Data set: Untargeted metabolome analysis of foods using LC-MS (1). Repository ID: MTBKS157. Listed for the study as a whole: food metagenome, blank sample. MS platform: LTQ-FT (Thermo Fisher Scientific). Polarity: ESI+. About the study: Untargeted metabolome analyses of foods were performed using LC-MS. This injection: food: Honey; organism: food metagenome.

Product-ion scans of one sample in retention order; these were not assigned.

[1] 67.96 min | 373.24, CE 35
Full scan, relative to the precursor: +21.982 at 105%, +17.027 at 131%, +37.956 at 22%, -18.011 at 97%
strong (>30%): 355.109
medium (5-30%): 237.107 281.182 283.278 323.303 337.321 356.191
weak (<5%): 137.038 235.051 305.138 309.053 326.794 342.263 364.353

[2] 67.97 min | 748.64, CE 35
strong (>30%): 283.304 578.193 614.340 704.427 712.595 730.549 731.322
medium (5-30%): 650.058

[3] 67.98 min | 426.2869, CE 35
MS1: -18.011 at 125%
strong (>30%): 408.334
medium (5-30%): 144.975 245.298 291.064 301.162 335.789 337.254 362.351 368.317 379.931 383.139 399.188 409.277 418.155

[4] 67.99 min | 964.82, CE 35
strong (>30%): 746.620
medium (5-30%): 570.182 930.810

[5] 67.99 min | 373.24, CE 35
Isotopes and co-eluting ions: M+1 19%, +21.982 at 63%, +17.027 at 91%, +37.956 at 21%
strong (>30%): 355.146
medium (5-30%): 197.248 200.221 237.131 337.229 353.670 356.347
weak (<5%): 190.064 210.977 240.095 257.208 275.048 327.160 329.255

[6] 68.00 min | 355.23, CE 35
strong (>30%): 337.369
medium (5-30%): 251.038 288.930 314.115
weak (<5%): 140.859 159.164 178.917 273.109 345.087 346.729

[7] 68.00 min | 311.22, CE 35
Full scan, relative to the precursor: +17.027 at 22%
strong (>30%): 293.210
medium (5-30%): 185.042 221.091 237.262 251.233 253.181 265.134 275.096
weak (<5%): 131.040 151.027 157.001 194.968 235.228 257.175

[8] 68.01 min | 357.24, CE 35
strong (>30%): 339.297
medium (5-30%): 160.951 229.189 267.103
weak (<5%): 230.853 245.291 255.226 271.219 291.096 315.782 337.249 340.332 351.407

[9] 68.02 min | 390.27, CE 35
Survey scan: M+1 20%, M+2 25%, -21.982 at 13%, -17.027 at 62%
strong (>30%): 341.219 355.112 373.300
medium (5-30%): 299.920 359.170
weak (<5%): 185.013 200.157 207.121 209.772 265.816 269.238 300.723 337.249 381.230

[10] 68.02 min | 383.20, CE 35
strong (>30%): 193.155 250.998 295.258 309.349 364.196 365.258
medium (5-30%): 179.138 181.171 197.085 258.874 292.983 299.057 337.114 347.378

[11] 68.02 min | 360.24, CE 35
strong (>30%): 324.932 342.283 343.124
medium (5-30%): 154.962 177.229 193.153 195.057 207.214 265.329 307.096 311.165 315.379 324.272 351.120

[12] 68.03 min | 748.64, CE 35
strong (>30%): 432.096 672.552 676.982 701.064 703.314 713.231 715.884 729.770 730.688
medium (5-30%): 359.242 379.950 470.467 532.264 712.158

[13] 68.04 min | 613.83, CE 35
strong (>30%): 249.195 341.982 349.918 360.261 395.375 572.972 595.312
medium (5-30%): 227.028 341.161 509.250 540.481 596.144

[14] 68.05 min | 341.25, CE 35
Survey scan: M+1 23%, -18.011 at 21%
strong (>30%): 323.255
medium (5-30%): 247.219
weak (<5%): 135.117 148.968 182.963 187.127 197.042 225.195 241.153 251.225 269.025 271.340 305.372 332.876

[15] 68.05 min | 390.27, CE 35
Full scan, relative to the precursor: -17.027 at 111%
strong (>30%): 341.327 355.149 373.197
medium (5-30%): 227.182 263.957 281.156 343.195 354.070 361.927
weak (<5%): 122.958 141.000 228.766 260.223 359.365

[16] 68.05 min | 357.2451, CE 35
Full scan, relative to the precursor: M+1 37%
strong (>30%): 339.190
weak (<5%): 107.058 145.101 171.160 221.245 245.262 255.064 257.228 258.751 263.318 267.208 311.085 329.240 340.038

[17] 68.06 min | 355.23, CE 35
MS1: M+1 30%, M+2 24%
strong (>30%): 337.219
medium (5-30%): 313.913
weak (<5%): 189.136 212.811 225.100 230.793 265.087 267.267 281.329 291.265 297.087 309.244 331.158 346.893

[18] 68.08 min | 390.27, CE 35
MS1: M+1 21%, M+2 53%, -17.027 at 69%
strong (>30%): 341.286 355.082 373.116
medium (5-30%): 187.128 300.104 330.359 355.685 359.032 372.403
weak (<5%): 158.098 242.854 258.225 265.252 320.653

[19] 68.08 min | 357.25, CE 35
strong (>30%): 339.223
medium (5-30%): 321.381
weak (<5%): 213.128 215.189 245.077 245.744 247.158 254.742 263.179 272.229 303.362 311.365 330.272 340.158

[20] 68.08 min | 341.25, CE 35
strong (>30%): 323.319
medium (5-30%): 247.280
weak (<5%): 123.161 130.980 135.058 204.968 211.059 217.150 231.143 245.268 259.227 294.864 297.257 305.257

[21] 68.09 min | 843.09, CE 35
strong (>30%): 224.686 236.441 780.194 797.012 834.555

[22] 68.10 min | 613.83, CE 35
strong (>30%): 296.996 424.036 443.506 465.349 525.359 595.255 596.338
medium (5-30%): 417.339 445.331 451.126 553.663 573.011 577.219 578.124

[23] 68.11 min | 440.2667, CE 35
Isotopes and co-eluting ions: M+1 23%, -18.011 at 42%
strong (>30%): 147.019 156.993 335.985 350.072 404.811

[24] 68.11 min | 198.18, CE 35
strong (>30%): 68.925 81.051 92.884 107.117 128.145 180.155
medium (5-30%): 56.982 83.088 86.021 95.044 99.091 105.020 113.887 124.954

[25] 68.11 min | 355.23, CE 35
strong (>30%): 337.288
medium (5-30%): 106.988 233.157 276.808 281.322 289.237 299.326 313.869 323.351 345.919
weak (<5%): 273.162 295.249 309.150 319.321

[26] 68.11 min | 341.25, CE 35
strong (>30%): 323.224
medium (5-30%): 241.223 247.253
weak (<5%): 120.130 155.000 174.981 182.934 197.242 220.239 253.188 279.284 283.042 305.262 324.053

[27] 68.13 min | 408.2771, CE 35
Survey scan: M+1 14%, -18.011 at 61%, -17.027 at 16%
strong (>30%): 389.941 391.078
medium (5-30%): 215.130 261.076 270.111 272.217 318.138 318.740 322.831 355.209 359.261 362.091 364.293 399.022

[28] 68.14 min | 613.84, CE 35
strong (>30%): 371.449 480.811 487.042 497.489 541.670 550.754 570.326 576.436 578.294 587.008 596.507 604.551

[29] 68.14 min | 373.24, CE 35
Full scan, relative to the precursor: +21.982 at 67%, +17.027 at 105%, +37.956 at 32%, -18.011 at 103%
strong (>30%): 355.180
medium (5-30%): 186.998 215.250 233.273 242.900 253.120 265.328 269.295 283.184 285.253 309.844 311.331 328.141 337.377

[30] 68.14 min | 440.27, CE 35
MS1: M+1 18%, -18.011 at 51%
strong (>30%): 165.970 282.861 349.941 404.243 422.316
medium (5-30%): 323.317
